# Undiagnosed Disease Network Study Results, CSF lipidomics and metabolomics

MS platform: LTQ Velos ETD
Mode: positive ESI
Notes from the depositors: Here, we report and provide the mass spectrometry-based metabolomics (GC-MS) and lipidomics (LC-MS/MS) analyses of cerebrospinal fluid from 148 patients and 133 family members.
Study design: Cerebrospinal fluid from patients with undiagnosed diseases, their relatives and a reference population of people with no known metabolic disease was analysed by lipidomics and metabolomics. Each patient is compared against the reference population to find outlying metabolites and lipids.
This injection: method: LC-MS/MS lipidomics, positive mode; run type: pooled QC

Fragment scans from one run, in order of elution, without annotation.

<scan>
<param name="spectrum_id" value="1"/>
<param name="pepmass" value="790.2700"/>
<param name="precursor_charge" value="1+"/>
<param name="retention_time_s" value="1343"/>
<x>184.073 185.077 237.079 238.080 239.076 311.097</x>
<i>715 109 999 279 291 41</i>
</scan>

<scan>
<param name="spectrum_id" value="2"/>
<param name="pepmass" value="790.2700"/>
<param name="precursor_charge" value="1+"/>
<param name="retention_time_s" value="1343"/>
<x>183.975 185.013 206.929 237.014 238.017 239.042 311.128 312.087 355.027 357.078 371.120 372.082 373.142 447.089 461.158 609.174 729.663 771.619 772.541 773.623</x>
<i>367 63 117 999 376 419 138 44 87 63 58 54 71 67 43 50 59 46 103 81</i>
</scan>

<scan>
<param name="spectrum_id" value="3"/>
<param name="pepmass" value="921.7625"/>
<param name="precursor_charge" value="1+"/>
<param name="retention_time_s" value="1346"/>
<x>254.234 255.277 535.355 570.469 617.421 641.552 833.780 836.555 837.656 858.597 861.555 862.565 863.649 875.602 885.759 886.811 903.497 904.624</x>
<i>999 40 49 348 42 51 78 726 139 44 172 145 253 48 71 55 280 285</i>
</scan>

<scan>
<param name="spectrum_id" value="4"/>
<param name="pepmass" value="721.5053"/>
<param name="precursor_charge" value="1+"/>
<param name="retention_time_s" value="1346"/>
<x>171.201 174.109 184.074 373.684 474.376 498.234 546.596 605.374 635.911 650.396 696.838</x>
<i>320 364 999 378 356 315 357 439 398 451 409</i>
</scan>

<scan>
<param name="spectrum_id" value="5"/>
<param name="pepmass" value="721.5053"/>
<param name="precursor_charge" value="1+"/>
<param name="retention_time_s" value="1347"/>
<x>269.182 311.208 319.235 345.153 387.202 465.384 469.232 477.205 517.262 533.148 547.409 551.394 565.205 591.307 595.453 601.441 631.182 633.459 636.225 637.034 647.327 657.753 658.495 659.612 661.431 663.443 665.373 674.551 675.481 677.623 685.566 689.817 694.569 702.742 703.564 704.449</x>
<i>78 121 91 111 88 103 80 84 96 76 200 80 111 170 76 176 99 97 188 138 162 173 164 76 999 157 79 81 90 86 133 73 184 347 727 400</i>
</scan>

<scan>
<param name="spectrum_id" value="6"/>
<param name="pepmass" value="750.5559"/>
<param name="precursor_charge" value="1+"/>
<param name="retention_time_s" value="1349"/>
<x>466.326 479.287 549.400 606.514 618.493 625.504 626.550 627.267 662.724 663.408 664.748 665.518 669.492 673.147 686.552 687.529 689.522 690.539 692.456 712.332 713.578 714.643 715.665 722.835 723.752 731.743 732.600 733.604 741.295 742.112</x>
<i>51 53 45 41 50 123 999 55 70 255 118 63 56 47 58 66 110 225 127 56 49 62 102 43 62 241 436 256 55 41</i>
</scan>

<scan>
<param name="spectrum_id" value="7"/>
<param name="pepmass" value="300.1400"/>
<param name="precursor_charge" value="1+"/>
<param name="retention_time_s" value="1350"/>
<x>81.013 139.066 168.125 171.945 175.940 179.167 195.187 221.251 226.006 240.016 240.847 242.139 243.044 243.993 254.144 258.114 264.249 270.122 282.221 283.150</x>
<i>68 98 246 81 72 268 48 66 71 405 351 91 41 179 160 219 110 73 542 999</i>
</scan>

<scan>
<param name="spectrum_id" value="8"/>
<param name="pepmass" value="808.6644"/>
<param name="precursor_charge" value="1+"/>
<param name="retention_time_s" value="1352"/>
<x>146.982 184.073 250.251 262.253 264.268 280.264 371.209 507.389 508.396 593.248 606.837 624.567 625.570 628.606 667.673 668.677 749.563 790.464 791.460</x>
<i>65 451 71 999 232 113 41 295 62 45 40 121 513 52 172 83 166 103 52</i>
</scan>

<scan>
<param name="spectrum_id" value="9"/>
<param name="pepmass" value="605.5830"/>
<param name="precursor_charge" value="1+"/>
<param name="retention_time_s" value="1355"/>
<x>299.237 346.338 569.684 570.553 588.494</x>
<i>783 742 59 893 999</i>
</scan>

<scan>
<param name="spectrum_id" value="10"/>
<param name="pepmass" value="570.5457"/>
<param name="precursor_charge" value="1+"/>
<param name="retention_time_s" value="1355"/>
<x>121.031 123.044 135.006 137.065 149.078 225.187 254.279 272.287 299.260 328.391 496.513</x>
<i>55 52 118 59 56 519 283 999 410 202 91</i>
</scan>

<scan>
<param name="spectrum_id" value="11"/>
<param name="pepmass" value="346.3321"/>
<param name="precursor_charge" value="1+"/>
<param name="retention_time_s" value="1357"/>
<x>83.067 93.095 95.041 97.058 98.009 107.067 111.051 121.044 123.108 135.093 136.071 139.136 149.073 163.099 172.161 253.317 254.260 271.281 272.260 290.301</x>
<i>47 45 83 82 46 45 54 194 50 214 43 51 67 43 66 95 515 135 999 57</i>
</scan>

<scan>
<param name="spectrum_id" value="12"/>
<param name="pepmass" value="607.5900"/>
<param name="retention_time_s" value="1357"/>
<x>299.258 300.263 301.263 346.334 347.336 348.343 439.199 482.653 495.265 551.327 572.564 597.086</x>
<i>52 80 42 41 72 45 86 43 999 510 93 42</i>
</scan>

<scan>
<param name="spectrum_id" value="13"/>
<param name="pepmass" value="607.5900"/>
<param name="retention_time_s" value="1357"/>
<x>299.186 300.163 301.189 346.216 347.243 348.226 495.163 551.236 571.551 572.504 589.483 590.468</x>
<i>219 411 255 152 342 264 46 341 119 869 119 999</i>
</scan>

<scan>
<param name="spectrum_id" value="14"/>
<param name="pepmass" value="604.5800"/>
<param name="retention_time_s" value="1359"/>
<x>299.206 345.265 568.517 569.491 586.590 587.473</x>
<i>770 627 41 944 100 999</i>
</scan>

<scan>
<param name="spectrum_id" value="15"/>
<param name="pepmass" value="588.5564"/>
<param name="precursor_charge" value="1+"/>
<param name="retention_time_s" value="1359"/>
<x>225.166 243.197 272.296 290.286 299.262 300.254 345.407 346.335 569.575 570.536</x>
<i>165 122 86 104 553 71 102 662 224 999</i>
</scan>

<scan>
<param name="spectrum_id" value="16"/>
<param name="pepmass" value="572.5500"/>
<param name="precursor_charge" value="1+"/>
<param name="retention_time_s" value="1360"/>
<x>120.977 123.039 135.057 136.034 137.042 149.098 150.062 151.077 158.176 207.164 208.221 225.204 226.181 227.224 254.284 255.296 272.280 273.285 274.258 299.257 300.257 301.268 328.333 329.322 497.482</x>
<i>62 66 133 73 62 79 60 54 64 55 49 460 397 45 242 227 848 999 141 213 270 60 176 212 104</i>
</scan>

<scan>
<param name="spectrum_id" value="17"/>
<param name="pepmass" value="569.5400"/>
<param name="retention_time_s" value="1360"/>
<x>121.005 123.046 134.970 137.035 149.078 158.107 207.073 225.127 254.253 272.251 299.200 328.294 496.486</x>
<i>50 59 120 67 60 43 55 496 286 999 186 162 106</i>
</scan>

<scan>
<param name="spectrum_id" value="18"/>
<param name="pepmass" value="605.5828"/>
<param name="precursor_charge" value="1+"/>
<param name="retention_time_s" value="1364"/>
<x>299.265 300.270 346.335 347.351 570.541 571.537 588.656 589.546</x>
<i>426 383 328 394 99 884 107 999</i>
</scan>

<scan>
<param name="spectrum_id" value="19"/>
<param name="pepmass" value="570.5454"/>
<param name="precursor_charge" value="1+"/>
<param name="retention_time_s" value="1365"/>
<x>123.082 135.066 137.010 149.097 151.161 158.141 163.157 207.164 225.101 226.204 254.216 255.227 272.225 273.198 299.271 300.194 328.263 329.246 496.402 497.512</x>
<i>59 100 67 80 47 41 43 60 509 100 261 64 999 249 296 95 209 70 71 43</i>
</scan>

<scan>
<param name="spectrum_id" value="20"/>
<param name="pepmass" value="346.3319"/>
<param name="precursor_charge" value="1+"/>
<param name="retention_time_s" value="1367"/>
<x>79.087 81.109 93.122 95.052 96.093 97.121 98.013 107.044 110.050 111.079 115.100 121.046 123.111 129.103 135.129 136.132 149.081 158.114 163.152 172.139 253.271 254.274 271.251 272.292 290.325 328.225</x>
<i>43 55 50 100 53 108 54 41 55 42 53 166 53 43 233 66 143 76 41 51 111 626 122 999 55 66</i>
</scan>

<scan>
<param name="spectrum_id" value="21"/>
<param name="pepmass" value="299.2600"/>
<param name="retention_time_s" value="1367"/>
<x>71.090 81.110 83.012 94.984 97.022 108.985 111.120 123.071 137.110 151.105 207.151 225.110 240.813 243.168 281.221 282.196</x>
<i>57 146 128 271 85 130 122 200 112 126 91 938 48 999 102 674</i>
</scan>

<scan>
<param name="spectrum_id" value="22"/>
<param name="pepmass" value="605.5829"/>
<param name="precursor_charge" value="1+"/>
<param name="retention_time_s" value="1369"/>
<x>299.156 345.301 346.231 569.416 570.458 587.475 588.434</x>
<i>716 47 724 65 803 136 999</i>
</scan>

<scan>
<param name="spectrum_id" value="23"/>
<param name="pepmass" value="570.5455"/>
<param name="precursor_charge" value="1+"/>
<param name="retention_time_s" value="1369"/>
<x>121.070 123.106 135.031 137.060 149.092 207.188 225.194 254.296 271.322 272.297 273.304 283.322 299.269 328.408 371.291 552.455 553.500</x>
<i>56 62 114 81 72 53 506 227 82 999 55 45 447 202 79 51 162</i>
</scan>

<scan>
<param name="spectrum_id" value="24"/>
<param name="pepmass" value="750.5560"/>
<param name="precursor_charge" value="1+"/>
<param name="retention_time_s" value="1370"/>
<x>183.973 185.034 186.027 626.589 663.126 664.927 687.390 690.534 692.337 714.513 715.631 721.549 723.615 732.374 733.631</x>
<i>999 223 57 62 83 41 58 120 66 66 72 40 97 261 174</i>
</scan>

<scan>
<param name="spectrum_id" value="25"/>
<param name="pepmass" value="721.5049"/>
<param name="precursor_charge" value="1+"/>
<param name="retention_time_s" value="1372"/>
<x>106.981 123.042 197.079 224.777 267.108 287.191 331.118 379.391 543.721 604.476 615.439 641.281 643.763</x>
<i>702 999 853 756 791 952 844 702 786 732 991 736 814</i>
</scan>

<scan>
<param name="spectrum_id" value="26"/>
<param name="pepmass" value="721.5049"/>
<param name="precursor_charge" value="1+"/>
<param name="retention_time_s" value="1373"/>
<x>271.208 297.236 311.360 337.275 347.289 399.231 445.359 465.464 475.400 477.408 489.419 499.414 503.400 531.347 586.535 591.420 617.561 627.116 633.610 635.716 636.556 647.493 660.575 661.476 662.546 663.439 665.454 675.443 676.572 685.625 686.824 687.616 694.628 702.606 703.626 704.656</x>
<i>109 76 96 64 60 82 66 61 131 75 70 62 62 141 76 105 67 69 218 133 240 80 98 767 74 155 80 169 92 349 361 67 211 346 999 544</i>
</scan>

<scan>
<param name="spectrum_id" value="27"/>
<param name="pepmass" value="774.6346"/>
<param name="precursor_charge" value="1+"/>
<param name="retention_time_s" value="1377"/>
<x>183.973 714.673 755.684 756.620 757.578</x>
<i>999 95 42 134 41</i>
</scan>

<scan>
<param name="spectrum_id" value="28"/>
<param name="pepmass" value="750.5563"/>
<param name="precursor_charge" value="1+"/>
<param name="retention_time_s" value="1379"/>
<x>184.120 185.050 375.899 426.849 551.479 579.279 614.268 620.475 626.588 644.409 662.531 663.409 665.077 665.871 671.585 687.259 688.893 689.859 690.491 691.465 692.486 703.963 706.715 708.730 712.438 713.911 714.619 715.574 718.603 721.166 723.634 731.596 732.507 733.534 740.910 741.894</x>
<i>349 87 84 98 99 101 204 132 133 108 191 615 302 101 118 559 124 204 482 89 319 149 109 86 146 223 170 370 120 175 238 226 999 482 126 111</i>
</scan>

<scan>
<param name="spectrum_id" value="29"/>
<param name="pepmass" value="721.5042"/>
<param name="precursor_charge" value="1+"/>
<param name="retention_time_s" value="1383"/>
<x>125.130 172.948 212.176 219.754 222.776 230.980 371.728 517.163 648.880 652.162</x>
<i>853 937 787 821 852 961 922 886 999 975</i>
</scan>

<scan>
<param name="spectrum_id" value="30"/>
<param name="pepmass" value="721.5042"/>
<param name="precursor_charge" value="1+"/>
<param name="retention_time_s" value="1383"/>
<x>285.091 323.343 368.990 387.068 420.970 442.920 469.295 515.504 517.266 529.277 531.353 547.317 577.331 591.347 595.441 607.361 633.289 636.303 643.607 647.474 658.382 661.525 662.681 663.356 665.348 675.473 685.594 686.620 687.507 689.392 694.634 698.010 702.756 703.581 704.574 708.454</x>
<i>71 75 123 108 97 72 86 72 73 112 125 164 85 252 85 601 204 208 89 102 93 999 143 228 74 180 319 227 94 172 92 70 433 817 506 71</i>
</scan>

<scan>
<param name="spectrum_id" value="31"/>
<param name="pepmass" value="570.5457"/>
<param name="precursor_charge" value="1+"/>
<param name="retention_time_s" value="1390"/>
<x>121.001 123.038 134.988 137.032 149.077 207.162 225.119 254.275 272.270 299.205 328.269 371.174 496.486 552.661 553.402</x>
<i>50 61 111 41 63 42 497 261 999 77 146 114 139 60 249</i>
</scan>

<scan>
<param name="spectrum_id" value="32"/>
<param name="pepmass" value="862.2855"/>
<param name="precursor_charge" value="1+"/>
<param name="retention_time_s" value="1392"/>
<x>207.087 223.123 237.056 311.105 355.060 371.089 385.134 429.059 445.063 459.179 528.351 607.097 652.752 781.659 801.634 802.570 803.669 809.654 810.944 831.781 835.668 836.672 843.762 844.631</x>
<i>67 43 999 140 77 111 62 74 80 59 46 59 42 41 58 104 60 111 50 46 248 122 101 143</i>
</scan>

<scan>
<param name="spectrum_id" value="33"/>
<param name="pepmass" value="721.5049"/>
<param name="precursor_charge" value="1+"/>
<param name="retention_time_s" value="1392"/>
<x>123.042 137.855 166.799 181.084 201.853 205.803 258.076 295.194 339.153 607.460 619.624 702.526</x>
<i>295 266 290 416 221 323 239 999 280 446 205 243</i>
</scan>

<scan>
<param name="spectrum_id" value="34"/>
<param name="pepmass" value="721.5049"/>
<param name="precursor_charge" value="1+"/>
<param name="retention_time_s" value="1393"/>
<x>359.198 465.238 519.189 521.313 547.055 565.387 589.287 591.228 605.366 607.392 616.876 633.537 635.092 636.360 644.543 647.323 648.828 657.625 660.853 661.491 663.556 665.325 673.492 675.581 677.294 684.625 685.653 686.657 689.412 690.510 691.401 694.536 702.516 703.474 704.362 712.219</x>
<i>97 80 81 81 119 156 112 132 176 859 90 85 149 95 82 169 143 96 110 967 97 79 107 138 97 84 344 228 91 118 147 215 298 999 634 97</i>
</scan>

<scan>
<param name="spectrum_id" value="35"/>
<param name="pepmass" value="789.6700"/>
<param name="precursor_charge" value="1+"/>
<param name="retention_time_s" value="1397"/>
<x>184.073 185.077 186.077</x>
<i>999 230 74</i>
</scan>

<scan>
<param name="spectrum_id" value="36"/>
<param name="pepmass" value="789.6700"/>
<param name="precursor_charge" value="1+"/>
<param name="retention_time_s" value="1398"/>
<x>183.955 184.972 185.999 770.728 771.597</x>
<i>999 247 81 70 239</i>
</scan>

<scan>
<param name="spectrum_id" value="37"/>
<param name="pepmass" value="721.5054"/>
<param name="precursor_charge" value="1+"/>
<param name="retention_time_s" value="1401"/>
<x>90.123 103.922 109.101 123.041 165.125 200.907 252.227 290.983 315.710 324.069 440.888 492.178 572.996 618.062</x>
<i>670 714 754 999 628 615 741 678 736 624 710 730 825 704</i>
</scan>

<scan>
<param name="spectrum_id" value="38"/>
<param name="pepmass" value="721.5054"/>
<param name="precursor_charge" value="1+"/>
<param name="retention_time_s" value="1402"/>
<x>175.069 239.168 387.238 417.396 464.137 475.350 503.501 517.295 547.317 590.676 591.438 593.491 594.946 597.670 605.300 611.699 633.127 633.880 636.697 647.486 660.276 661.405 662.440 663.439 664.399 665.390 675.576 676.681 685.538 686.613 687.443 689.233 702.607 703.577 704.544 712.449</x>
<i>81 69 77 77 82 137 73 97 85 83 232 75 83 83 197 106 96 81 139 140 89 784 118 130 74 66 89 73 435 316 67 110 257 999 385 66</i>
</scan>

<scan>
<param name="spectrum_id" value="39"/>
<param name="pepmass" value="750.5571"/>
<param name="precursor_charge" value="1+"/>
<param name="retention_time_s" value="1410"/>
<x>420.211 426.659 427.290 449.500 506.418 565.423 581.551 626.610 652.406 662.731 663.536 665.194 666.362 669.622 670.459 672.497 687.536 689.526 690.575 691.681 704.586 708.964 714.696 715.547 716.541 717.637 722.487 723.610 731.653 732.586 733.517</x>
<i>44 117 66 53 42 57 40 999 59 43 206 212 52 42 45 50 97 155 283 114 71 54 46 93 47 58 48 65 136 641 250</i>
</scan>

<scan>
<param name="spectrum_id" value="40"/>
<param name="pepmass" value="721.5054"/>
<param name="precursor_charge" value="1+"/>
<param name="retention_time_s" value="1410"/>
<x>110.853 123.042 148.857 153.068 157.833 167.078 181.083 197.078 224.062 283.072 574.476 580.680 605.367 627.629 645.984 663.914</x>
<i>511 876 504 481 494 500 803 999 587 543 623 546 747 579 508 560</i>
</scan>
